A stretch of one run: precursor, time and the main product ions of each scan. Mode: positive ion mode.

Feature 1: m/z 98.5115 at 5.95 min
over 20%	87.003 96.009
5 to 20%	86.005 90.948
up to 5%	77.998 78.997 88.952 89.938 93.006 97.005

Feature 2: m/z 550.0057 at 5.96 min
over 20%	133.968 526.992 527.495
5 to 20%	76.932 113.964 115.955 119.958 151.974 166.943 201.909 256.964 261.015 301.807 374.378 424.151 470.989 472.945 525.994 527.982 534.092 537.001 539.996

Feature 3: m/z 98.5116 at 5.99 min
over 20%	87.004 96.009
5 to 20%	77.999 89.938 90.947 97.009
up to 5%	82.995

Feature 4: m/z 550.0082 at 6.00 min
over 20%	526.990 527.494
5 to 20%	92.945 133.970 135.981 250.907 259.941 265.910 387.979 396.852 402.862 406.266 416.797 451.976 459.473 470.974 477.283 479.661 510.689 515.788 538.998 547.323

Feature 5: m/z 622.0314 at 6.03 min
over 20%	622.027
5 to 20%	191.959 219.147 245.937 269.939 287.939 329.943 345.120 361.777 363.149 367.048 378.103 411.107 414.970 417.432 496.016 538.140 540.006 568.277 587.438 602.988 605.414

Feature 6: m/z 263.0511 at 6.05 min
over 20%	237.022 244.031
5 to 20%	113.965 162.067 185.979 193.021 202.010 211.006 215.010 218.997 231.059 233.033 234.023 236.029 243.040 243.076 246.865 252.044 252.274 252.931 253.037 261.047

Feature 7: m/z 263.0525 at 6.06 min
over 20%	244.031
5 to 20%	237.023 243.034 252.046 253.036
up to 5%	162.070 177.057 211.015 215.010 219.011 224.018 235.024 238.010 245.037 263.050

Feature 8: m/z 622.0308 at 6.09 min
over 20%	619.412 622.038
5 to 20%	125.994 172.034 182.149 201.033 261.089 284.188 286.928 310.009 335.119 342.201 357.140 400.670 471.227 530.353 539.869 540.003 558.975 583.670 597.619 605.417

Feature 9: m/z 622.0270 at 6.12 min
over 20%	622.030
5 to 20%	107.048 204.971 206.966 207.109 227.030 287.948 323.089 331.764 372.943 418.829 447.774 465.268 534.770 537.190 540.019 578.106 597.978 602.451 605.402 606.419 619.387

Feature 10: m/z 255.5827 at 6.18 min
over 20%	107.084 133.064 135.080 136.082 225.021 244.076
5 to 20%	83.049 119.085 144.957 155.975 170.980 173.987 177.042 200.986 207.010 209.030 223.012 226.024 235.072 243.833 249.025 252.043

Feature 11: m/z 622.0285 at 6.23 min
over 20%	622.030
5 to 20%	129.070 168.964 213.127 232.922 245.939 267.942 285.954 310.092 311.908 331.956 362.204 409.419 413.987 441.740 477.995 533.062 533.431 534.406 539.967 540.010 576.765

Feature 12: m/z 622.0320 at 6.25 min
over 20%	622.034
5 to 20%	144.958 245.940 246.905 248.931 267.974 287.958 290.943 303.095 322.040 331.956 336.796 393.980 405.708 413.982 490.420 532.237 534.956 540.011 542.044 566.273 605.668

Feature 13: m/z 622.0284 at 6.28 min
over 20%	622.029
5 to 20%	93.072 232.932 248.916 266.863 269.938 274.933 289.944 317.058 331.009 331.956 351.920 391.019 407.090 411.803 415.744 540.012 555.983 573.332 585.443 610.128 619.123

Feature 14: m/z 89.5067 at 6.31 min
over 20%	87.004
5 to 20%	77.999 86.006

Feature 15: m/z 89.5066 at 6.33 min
over 20%	87.004
5 to 20%	77.999 86.005
up to 5%	85.986 88.005

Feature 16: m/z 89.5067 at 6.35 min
over 20%	87.004
5 to 20%	77.998 86.006
up to 5%	82.998

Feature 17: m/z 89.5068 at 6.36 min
over 20%	87.004
5 to 20%	77.998 86.007
up to 5%	82.995

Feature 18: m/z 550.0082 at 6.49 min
over 20%	115.960 526.993
5 to 20%	151.986 161.032 164.960 279.068 288.976 295.055 322.912 361.447 380.144 387.839 421.185 444.907 470.995 484.235 497.942 517.996 525.982 527.058 527.490 536.980

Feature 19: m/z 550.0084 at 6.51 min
over 20%	115.958 133.970 526.993 527.496
5 to 20%	84.094 116.037 147.056 177.050 247.932 264.056 319.801 325.155 365.128 402.690 431.945 515.715 519.105 527.073 527.988 530.318 537.023 538.505

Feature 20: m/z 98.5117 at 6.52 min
over 20%	87.004 96.009
5 to 20%	77.997 86.006 87.099 90.947 97.004
up to 5%	88.000 95.087

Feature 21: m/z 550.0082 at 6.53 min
over 20%	133.970 526.993 527.510
5 to 20%	113.969 115.960 133.086 192.014 222.002 246.927 249.929 307.017 310.931 352.255 357.836 461.250 476.161 501.900 509.250 517.990 525.988 528.000 538.490

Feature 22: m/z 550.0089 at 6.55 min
over 20%	115.958 526.991 527.492
5 to 20%	87.043 133.969 177.050 281.131 284.869 307.039 345.092 433.166 437.815 471.030 499.725 508.979 510.382 515.713 525.858 525.984 526.492 527.991 529.012

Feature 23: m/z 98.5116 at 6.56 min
over 20%	87.004 96.010
5 to 20%	77.998 80.938 82.994 88.004 95.012
up to 5%	86.007 89.940 89.963 90.948 96.096 97.006

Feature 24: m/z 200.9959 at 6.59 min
over 20%	115.978 131.978 159.969 177.978 178.972
5 to 20%	90.947 98.974 99.945 101.964 102.948 107.955 128.950 128.991 132.945 135.954 158.966 164.990 174.014 176.982 179.963 195.963 197.989

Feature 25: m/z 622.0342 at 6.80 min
over 20%	622.034
5 to 20%	149.133 225.100 225.929 227.936 243.939 274.936 289.957 308.948 309.913 319.193 368.263 375.805 396.255 413.974 452.660 477.973 533.785 537.172 540.006 579.532 600.294

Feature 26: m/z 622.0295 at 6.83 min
over 20%	245.944 622.027
5 to 20%	131.040 163.067 212.914 254.051 269.167 271.064 274.935 353.767 367.950 413.995 433.440 443.694 482.975 496.330 500.233 534.656 540.007 549.067 558.036 568.205

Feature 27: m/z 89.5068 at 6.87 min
over 20%	87.004
5 to 20%	77.998
up to 5%	86.007

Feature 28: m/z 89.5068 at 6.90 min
over 20%	87.004
5 to 20%	77.998 86.006
up to 5%	82.997 87.037

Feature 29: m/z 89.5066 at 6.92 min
over 20%	87.004
5 to 20%	77.998 86.006

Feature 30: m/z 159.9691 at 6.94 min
over 20%	89.966 115.977 131.977 146.959 150.967 159.970
5 to 20%	100.941 102.943 109.958 113.967 116.985 118.964 128.950 131.958 132.960 135.991 137.981 138.969 140.967 143.987 148.962 155.108

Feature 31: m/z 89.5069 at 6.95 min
over 20%	87.004
5 to 20%	77.999 86.005
up to 5%	82.994

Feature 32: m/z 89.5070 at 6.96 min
over 20%	87.004
5 to 20%	77.998 86.006

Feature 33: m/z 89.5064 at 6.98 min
over 20%	87.003
5 to 20%	77.999 86.006

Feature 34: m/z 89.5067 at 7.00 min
over 20%	87.004
5 to 20%	77.998 86.006

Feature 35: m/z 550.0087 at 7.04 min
over 20%	115.959 526.990 527.492
5 to 20%	134.968 254.013 332.782 362.254 376.127 379.680 411.780 467.718 479.755 494.171 495.175 508.199 511.436 527.963 528.183 530.392 538.003 547.222 547.294

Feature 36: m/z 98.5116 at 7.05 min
over 20%	87.003 96.009
5 to 20%	86.006 90.947 95.010
up to 5%	77.000 77.997 88.004 89.966 97.008

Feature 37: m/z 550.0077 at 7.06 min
over 20%	115.962 526.987
5 to 20%	113.964 131.971 133.972 183.952 267.064 311.182 334.932 362.844 365.067 433.938 484.091 489.752 490.445 493.911 524.994 525.983 526.495 527.497 538.498 543.974

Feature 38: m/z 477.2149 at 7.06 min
over 20%	215.050 279.064 297.078 306.158 387.180 387.681 388.188 388.682 468.217
5 to 20%	130.961 147.116 207.139 213.039 241.049 259.213 277.217 295.095 298.077 305.171 333.234 468.716 469.221

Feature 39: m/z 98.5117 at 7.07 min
over 20%	87.003 96.010
5 to 20%	78.000 86.005
up to 5%	78.996 79.962 82.984 88.004 89.042 90.008 90.945 94.958 95.013 97.011

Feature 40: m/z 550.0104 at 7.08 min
over 20%	115.960 133.969 526.994 527.503 527.991 538.497
5 to 20%	151.978 193.121 219.114 238.086 334.089 338.761 431.741 439.185 450.314 465.273 468.189 469.801 471.491 509.002 526.001 531.197

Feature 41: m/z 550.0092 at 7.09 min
over 20%	133.969 526.990
5 to 20%	113.971 115.958 172.977 183.173 195.114 223.006 229.933 247.931 255.088 339.931 347.186 415.476 453.953 470.990 480.091 500.552 517.992 527.492 527.525 538.506

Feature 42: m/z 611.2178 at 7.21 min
over 20%	198.963 262.935 280.945 314.281 609.339 611.216
5 to 20%	271.063 273.001 282.951 313.272 329.180 336.986 347.143 347.187 351.117 354.980 355.191 372.991 374.021 385.211 506.888 522.759

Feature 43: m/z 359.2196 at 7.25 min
over 20%	131.971 154.132 163.080 177.000 178.868 192.963 215.963 224.280 255.054 265.253 292.754 295.825 307.897 310.912 317.898 325.080 333.911 335.911 337.834 339.306 357.257 357.306

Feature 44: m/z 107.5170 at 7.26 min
over 20%	86.006 91.948 95.012 97.951 104.016

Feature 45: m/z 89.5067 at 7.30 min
over 20%	87.004
up to 5%	77.998 86.007 88.005

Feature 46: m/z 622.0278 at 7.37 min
over 20%	622.033
5 to 20%	106.037 133.101 163.048 182.970 199.968 209.945 227.042 227.134 245.916 270.037 282.001 385.301 399.997 405.022 490.801 504.690 534.472 538.015 543.954 546.159 618.668

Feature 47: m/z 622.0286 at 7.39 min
over 20%	622.024
5 to 20%	125.994 144.958 219.793 276.940 285.002 331.130 394.975 400.994 458.153 462.284 477.980 483.403 499.068 510.064 523.238 539.199 554.954 558.015 569.828 576.204 619.376

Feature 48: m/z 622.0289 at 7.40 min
over 20%	622.025
5 to 20%	177.059 247.927 273.941 288.915 290.014 298.082 323.769 354.838 377.277 393.978 405.864 411.975 420.811 433.052 447.393 485.328 531.112 558.106 561.203 599.106 619.388

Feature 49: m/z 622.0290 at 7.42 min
over 20%	622.034
5 to 20%	145.026 225.938 225.956 228.866 231.037 287.946 335.234 349.972 360.922 377.844 391.773 413.854 432.729 442.736 471.763 478.202 530.348 536.231 540.003 541.032 619.371

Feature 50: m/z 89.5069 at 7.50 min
over 20%	87.004
5 to 20%	77.998 86.006

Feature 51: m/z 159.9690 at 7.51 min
over 20%	131.976 141.956 159.969
5 to 20%	90.963 100.942 102.946 105.937 106.943 108.954 115.980 121.968 124.996 128.954 132.967 133.990 135.972 144.983 149.983 150.955 153.031 153.952 156.094

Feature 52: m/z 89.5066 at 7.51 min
over 20%	87.004
5 to 20%	77.999 86.005
up to 5%	82.997 88.005

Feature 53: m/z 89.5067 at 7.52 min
over 20%	87.004
5 to 20%	77.998 86.007
up to 5%	87.048

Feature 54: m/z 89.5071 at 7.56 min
over 20%	87.004
5 to 20%	77.999 86.004
up to 5%	82.993 88.005

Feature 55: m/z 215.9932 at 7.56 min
over 20%	155.973 173.986 191.972 191.996 210.007
5 to 20%	84.946 99.085 116.971 132.956 133.925 143.050 147.983 149.981 169.952 171.032 173.103 174.964 184.985 191.952 193.969 197.005 205.036

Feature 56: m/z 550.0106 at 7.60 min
over 20%	526.990
5 to 20%	111.976 115.961 133.967 180.072 234.966 290.119 344.373 431.502 435.974 459.044 469.455 470.973 503.095 513.937 514.522 520.807 525.984 527.491 527.743 527.983 538.493

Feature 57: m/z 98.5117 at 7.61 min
over 20%	87.003 96.010
5 to 20%	77.999 86.005 88.004
up to 5%	90.947 95.016

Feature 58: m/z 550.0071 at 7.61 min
over 20%	115.960 526.993
5 to 20%	133.968 134.970 194.011 208.882 211.136 227.914 308.806 427.923 471.721 477.730 496.660 504.716 505.867 506.832 517.486 527.495 528.002 530.992 546.956 548.150

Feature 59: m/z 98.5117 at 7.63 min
over 20%	87.004 96.009
5 to 20%	95.010
up to 5%	77.997 86.010 87.111 88.000 89.964 96.982 97.008

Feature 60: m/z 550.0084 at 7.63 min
over 20%	133.970 470.986 526.992 527.493 527.999 536.998
5 to 20%	134.971 166.024 182.958 204.891 240.006 344.953 352.117 354.866 383.182 398.465 454.864 480.748 525.979 529.341 545.964 546.848

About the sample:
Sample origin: Citrus sinensis
MS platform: maXis 4G
Preparation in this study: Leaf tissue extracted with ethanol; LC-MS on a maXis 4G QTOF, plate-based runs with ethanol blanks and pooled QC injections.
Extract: ethanol
Strain: Valencia orange
Material: leaf
Dataset: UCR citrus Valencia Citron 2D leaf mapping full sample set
